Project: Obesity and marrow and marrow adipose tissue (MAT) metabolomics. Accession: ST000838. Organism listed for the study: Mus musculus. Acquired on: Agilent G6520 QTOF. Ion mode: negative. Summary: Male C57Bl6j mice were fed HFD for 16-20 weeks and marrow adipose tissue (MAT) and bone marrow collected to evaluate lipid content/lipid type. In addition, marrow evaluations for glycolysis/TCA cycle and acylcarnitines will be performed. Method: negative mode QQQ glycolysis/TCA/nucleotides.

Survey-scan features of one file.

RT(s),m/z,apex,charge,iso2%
309,199.100,1.5e3,-,-
309,297.030,1.0e3,-,-
310,311.171,1.5e3,-,-
310,313.910,9.0e2,-,-
311,489.272,8.1e2,-,-
312,421.230,1.2e3,-,-
312,171.103,7.9e2,-,-
313,326.024,1.1e3,-,-
313,201.079,8.6e2,-,-
313,297.034,8.4e2,-,-
313,307.144,8.1e2,-,-
314,337.902,1.1e3,-,-
314,332.921,9.7e2,-,-
314,472.244,7.9e2,-,-
315,171.140,1.3e3,-,-
315,177.045,1.0e3,-,-
315,262.072,7.8e2,-,-
316,280.984,1.2e3,-,-
316,332.916,7.9e2,-,-
317,250.041,1.4e3,-,-
317,470.257,8.8e2,-,-
317,350.865,8.6e2,-,-
318,257.929,1.4e3,-,-
319,347.091,1.0e3,-,-
319,501.268,7.8e2,-,-
321,330.923,2.1e3,1,-
322,253.019,1.1e3,-,-
323,273.886,8.3e2,-,-
325,259.121,1.5e3,-,-
326,263.062,1.1e3,-,-
327,247.116,2.1e3,-,-
327,270.902,8.9e2,-,-
328,335.905,8.1e2,-,-
329,313.913,9.3e2,-,-
329,297.029,8.4e2,-,-
329,278.157,8.2e2,-,-
330,350.864,9.1e2,-,-
330,370.873,8.3e2,-,-
335,486.253,8.5e2,-,-
336,180.992,1.4e3,-,-
336,347.092,1.0e3,-,-
337,208.074,1.8e3,-,-
337,230.988,1.7e3,-,-
337,111.008,1.6e3,-,-
337,250.042,9.8e2,-,-
337,257.927,9.2e2,-,-
339,241.221,1.1e3,-,-
340,215.093,1.1e3,-,-
340,501.265,8.9e2,-,-
340,195.033,8.5e2,-,-
341,157.123,7.8e2,-,-
342,196.904,1.0e3,-,-
342,101.062,8.1e2,-,-
343,332.863,2.1e3,-,-
343,228.163,2.0e3,-,-
343,332.914,1.3e3,-,-
343,410.839,9.9e2,-,-
343,396.868,8.7e2,-,-
343,331.103,8.3e2,-,-
344,330.865,1.5e3,-,-
344,275.109,1.3e3,-,-
345,347.096,7.9e2,-,-
347,444.979,7.9e2,-,-
350,241.121,1.5e3,-,-
350,177.043,1.3e3,-,-
350,365.892,8.1e2,-,-
351,250.043,1.1e3,-,-
353,273.884,8.5e2,-,-
353,259.119,7.7e2,-,-
354,127.041,1.6e3,-,-
354,265.151,8.8e2,-,-
355,152.004,1.5e3,-,-
355,311.911,1.1e3,-,-
356,285.103,1.8e3,-,-
356,209.068,1.3e3,-,-
356,289.913,1.2e3,-,-
357,214.147,1.5e3,-,-
357,489.280,9.9e2,-,-
358,366.890,1.8e3,-,-
358,119.021,1.6e3,-,-
360,356.997,1.1e3,-,-
361,311.171,1.3e3,-,-
362,253.022,9.4e2,-,-
362,270.904,8.6e2,-,-
363,263.058,1.2e3,-,-
363,253.219,1.0e3,-,-
363,370.871,8.3e2,-,-
364,269.250,8.3e2,-,-
364,389.125,7.8e2,-,-
365,276.051,1.1e3,-,-
365,294.891,8.0e2,-,-
366,311.910,1.1e3,-,-
367,341.036,1.4e3,-,-
368,284.270,1.8e3,-,-
368,263.063,1.1e3,-,-
368,421.232,9.2e2,-,-
369,403.001,8.0e2,-,-
369,394.980,7.7e2,-,-
370,161.011,9.2e2,-,-
371,265.152,8.8e2,-,-
372,503.280,7.9e2,-,-
373,356.999,1.2e3,-,-
373,227.202,1.1e3,-,-
375,331.100,9.8e2,-,-
375,253.020,8.7e2,-,-
378,290.909,1.2e3,-,-
378,198.956,9.9e2,-,-
378,515.281,8.9e2,-,-
380,317.092,9.4e2,-,-
382,250.981,1.2e3,-,-
382,311.910,1.2e3,-,-
382,389.124,1.0e3,-,-
382,119.023,9.3e2,-,-
383,177.039,9.7e2,-,-
383,402.996,7.7e2,-,-
384,285.100,1.3e3,-,-
384,174.086,1.2e3,-,-
384,262.066,8.2e2,-,-
385,331.095,1.2e3,-,-
386,327.023,1.9e3,-,-
386,281.251,1.4e3,-,-
386,174.089,1.3e3,-,-
386,135.896,1.3e3,-,-
386,318.069,9.8e2,-,-
387,390.130,9.4e2,-,-
388,212.931,1.1e3,-,-
388,501.264,9.4e2,-,-
388,195.033,8.7e2,-,-
389,389.121,1.0e3,-,-
389,486.255,9.6e2,-,-
389,335.906,9.5e2,-,-
389,515.277,7.8e2,-,-
390,263.057,1.8e3,-,-
390,297.031,1.7e3,-,-
390,326.024,1.2e3,-,-
390,259.924,1.0e3,-,-
391,329.096,1.9e3,-,-
391,347.090,1.5e3,-,-
391,311.912,1.4e3,-,-
391,304.069,1.1e3,-,-
391,372.138,8.6e2,1,71
392,487.284,1.4e3,-,-
392,250.986,1.3e3,-,-
392,341.038,1.1e3,-,-
392,489.277,9.6e2,-,-
392,317.093,8.9e2,-,-
392,270.902,8.2e2,-,-
392,346.096,7.8e2,-,-
393,211.934,1.2e3,-,-
393,388.135,1.2e3,-,-
393,198.955,1.0e3,-,-
393,276.936,1.0e3,-,-
393,318.065,8.3e2,-,-
393,529.289,8.3e2,-,-
393,260.923,8.0e2,-,-
394,331.102,1.3e3,-,-
394,365.033,1.1e3,-,-
394,162.078,1.1e3,-,-
394,470.258,1.0e3,-,-
394,260.919,9.8e2,-,-
394,389.022,9.6e2,-,-
394,401.007,8.2e2,-,-
394,461.267,8.1e2,-,-
395,288.070,1.6e3,-,-
395,337.902,9.8e2,-,-
395,434.975,9.3e2,-,-
395,195.036,9.0e2,-,-
395,343.106,7.8e2,-,-
395,330.089,7.7e2,-,-
396,136.934,7.8e2,-,-
397,325.186,1.2e3,-,-
398,250.040,1.3e3,-,-
398,396.868,9.9e2,-,-
399,421.229,1.3e3,1,-
400,327.025,1.9e3,-,-
401,262.063,8.5e2,-,-
402,253.022,8.7e2,-,-
404,289.911,1.3e3,-,-
404,304.065,1.1e3,-,-
404,275.104,1.1e3,-,-
404,270.901,9.1e2,-,-
404,195.036,8.2e2,-,-
406,262.067,8.3e2,-,-
408,290.070,8.7e2,-,-
410,263.061,1.3e3,-,-
412,402.997,1.0e3,-,-
413,318.065,9.8e2,-,-
413,275.107,8.3e2,-,-
414,488.273,8.5e2,-,-
416,293.179,9.7e2,-,-
418,195.907,9.9e2,-,-
419,250.041,1.3e3,-,-
420,461.273,8.8e2,-,-
423,119.020,1.1e3,-,-
423,365.892,9.1e2,-,-
424,198.957,8.6e2,-,-
424,270.901,8.0e2,-,-
425,311.910,1.1e3,-,-
426,311.169,1.0e3,-,-
427,173.959,1.3e3,-,-
428,116.930,8.2e2,-,-
428,503.279,8.1e2,-,-
429,177.043,1.4e3,-,-
429,380.980,1.1e3,-,-
430,275.108,8.6e2,-,-
430,337.901,8.0e2,-,-
430,502.265,7.7e2,-,-
431,268.904,1.6e3,-,-
432,211.933,1.2e3,-,-
435,137.037,2.1e3,-,-
435,335.904,8.5e2,-,-
435,365.030,8.3e2,-,-
435,198.954,8.1e2,-,-
436,280.986,9.8e2,-,-
437,317.092,1.0e3,-,-
438,199.073,1.1e3,-,-
438,119.020,1.0e3,-,-
439,487.278,1.0e3,-,-
439,331.100,9.5e2,-,-
439,389.122,8.5e2,-,-
440,177.042,1.4e3,-,-
441,155.867,8.6e2,-,-
442,325.183,1.1e3,-,-
445,402.999,9.8e2,-,-
445,211.064,8.1e2,-,-
446,331.098,1.1e3,-,-
448,389.119,1.1e3,-,-
449,250.047,1.3e3,-,-
449,330.976,1.2e3,-,-
449,198.957,8.1e2,-,-
449,233.059,7.9e2,-,-
450,193.050,1.2e3,-,-
451,136.934,8.1e2,-,-
452,285.104,1.3e3,-,-
452,209.067,1.1e3,-,-
452,291.105,8.5e2,-,-
452,313.912,8.2e2,-,-
453,193.055,1.5e3,-,-
453,495.048,1.2e3,-,-
453,253.015,9.8e2,-,-
454,263.058,1.3e3,-,-
455,346.099,9.0e2,-,-
456,251.038,8.8e2,-,-
457,253.218,9.0e2,-,-
458,311.172,1.2e3,-,-
459,346.095,8.7e2,-,-
459,489.279,8.0e2,-,-
461,503.274,8.2e2,-,-
462,290.908,1.2e3,-,-
462,270.901,7.8e2,-,-
463,253.220,8.9e2,-,-
464,211.934,1.2e3,-,-
464,326.023,1.1e3,-,-
464,331.103,1.1e3,-,-
464,275.107,8.1e2,-,-
465,259.923,1.0e3,-,-
465,311.910,1.0e3,-,-
465,470.256,9.2e2,-,-
466,389.118,1.1e3,-,-
467,486.255,8.7e2,-,-
469,250.043,1.5e3,-,-
469,195.035,8.7e2,-,-
469,330.090,8.7e2,-,-
471,318.063,8.4e2,-,-
472,388.136,1.3e3,-,-
472,253.019,8.8e2,-,-
472,152.939,8.0e2,-,-
472,434.974,7.9e2,-,-
473,367.059,8.4e2,-,-
474,269.247,8.6e2,-,-
474,461.270,7.8e2,-,-
476,241.218,1.1e3,-,-
476,290.909,8.9e2,-,-
476,365.037,7.8e2,-,-
477,119.022,1.2e3,-,-
477,317.089,8.3e2,-,-
479,232.998,1.7e3,-,-
479,250.982,1.5e3,-,-
481,330.088,7.8e2,-,-
483,275.105,7.7e2,-,-
484,325.185,1.1e3,-,-
484,624.325,1.0e3,-,-
484,270.902,9.5e2,-,-
485,230.989,1.0e3,-,-
485,265.147,8.3e2,-,-
486,293.178,8.5e2,-,-
489,357.000,1.3e3,-,-
489,330.980,1.1e3,-,-
491,241.220,1.2e3,-,-
491,290.073,8.9e2,-,-
492,250.043,1.3e3,-,-
493,326.024,1.3e3,-,-
493,177.040,9.5e2,-,-
494,275.055,8.8e2,-,-
494,116.963,8.8e2,-,-
494,209.071,7.9e2,-,-
494,234.998,7.7e2,-,-
495,193.056,1.3e3,-,-
495,444.981,8.3e2,-,-
496,292.893,1.4e3,-,-
497,290.908,8.2e2,-,-
498,489.280,8.4e2,-,-
500,232.997,1.8e3,-,-
502,119.027,1.3e3,-,-
503,59.015,1.7e3,-,-
504,128.034,1.3e3,-,-
506,347.091,1.7e3,-,-
506,288.070,1.6e3,-,-
506,346.094,8.3e2,-,-
507,145.015,1.2e3,-,-
507,275.106,8.1e2,-,-
509,233.044,1.1e3,-,-
509,215.070,8.1e2,-,-
510,330.981,1.1e3,-,-
510,253.014,1.0e3,-,-
510,317.088,8.0e2,-,-
510,396.868,7.9e2,-,-
512,171.140,1.1e3,-,-
512,195.033,9.3e2,-,-
516,250.984,1.7e3,-,-
517,253.019,1.0e3,-,-
518,250.040,1.3e3,-,-
518,318.065,8.8e2,-,-
520,253.015,1.0e3,-,-
521,290.907,9.7e2,-,-
521,257.929,8.4e2,-,-
523,235.000,7.9e2,-,-
523,346.880,7.7e2,-,-
524,195.033,8.0e2,-,-
525,136.934,9.7e2,-,-
526,403.001,1.0e3,-,-
527,198.956,9.8e2,-,-
527,402.997,9.3e2,-,-
528,209.067,9.1e2,-,-
529,250.042,1.2e3,-,-
529,176.984,9.9e2,-,-
530,326.027,1.2e3,-,-
531,341.035,1.7e3,-,-
532,372.137,8.5e2,-,-
533,119.024,1.1e3,-,-
535,94.926,1.6e3,-,-
535,177.043,1.1e3,-,-
536,152.885,1.7e3,-,-
537,291.105,8.8e2,-,-
537,275.105,7.9e2,-,-
538,290.905,8.9e2,-,-
539,232.997,2.0e3,-,-
539,304.063,1.3e3,-,-
539,250.040,1.2e3,-,-
539,325.186,8.6e2,-,-
540,380.980,1.3e3,-,-
540,280.985,9.4e2,-,-
542,150.888,1.9e3,-,-
542,253.221,8.6e2,-,-
543,330.925,1.0e3,-,-
543,502.253,7.7e2,-,-
544,119.021,1.2e3,-,-
544,317.092,8.0e2,-,-
546,270.801,1.0e3,-,-
546,486.254,8.4e2,-,-
547,461.275,7.7e2,-,-
549,317.096,1.0e3,-,-
550,253.019,1.3e3,-,-
550,212.933,8.4e2,-,-
551,266.806,9.5e2,-,-
551,122.969,8.5e2,-,-
553,263.058,1.2e3,-,-
553,461.268,1.1e3,-,-
553,314.910,9.1e2,-,-
553,198.894,8.0e2,-,-
555,230.988,1.3e3,-,-
555,119.022,1.0e3,-,-
555,390.127,7.7e2,-,-
556,116.967,1.4e3,-,-
557,403.001,9.0e2,-,-
558,176.985,1.1e3,-,-
559,503.272,9.2e2,-,-
560,288.070,1.7e3,-,-
560,227.203,1.4e3,-,-
560,195.907,7.8e2,-,-
561,330.972,1.0e3,-,-
561,132.916,8.2e2,-,-
561,235.001,8.1e2,-,-
561,275.057,7.9e2,-,-
563,223.050,7.9e2,-,-
563,256.239,1.9e3,-,-
563,538.962,1.0e3,-,-
563,430.977,9.4e2,-,-
563,346.096,8.8e2,-,-
563,257.929,7.9e2,-,-
563,275.105,7.8e2,-,-
565,268.803,1.6e3,-,-
565,266.804,8.7e2,-,-
566,269.248,9.9e2,-,-
568,330.978,1.1e3,-,-
568,253.018,9.0e2,-,-
568,461.266,8.9e2,-,-
569,165.042,1.7e3,-,-
570,193.054,1.3e3,-,-
570,209.066,1.2e3,-,-
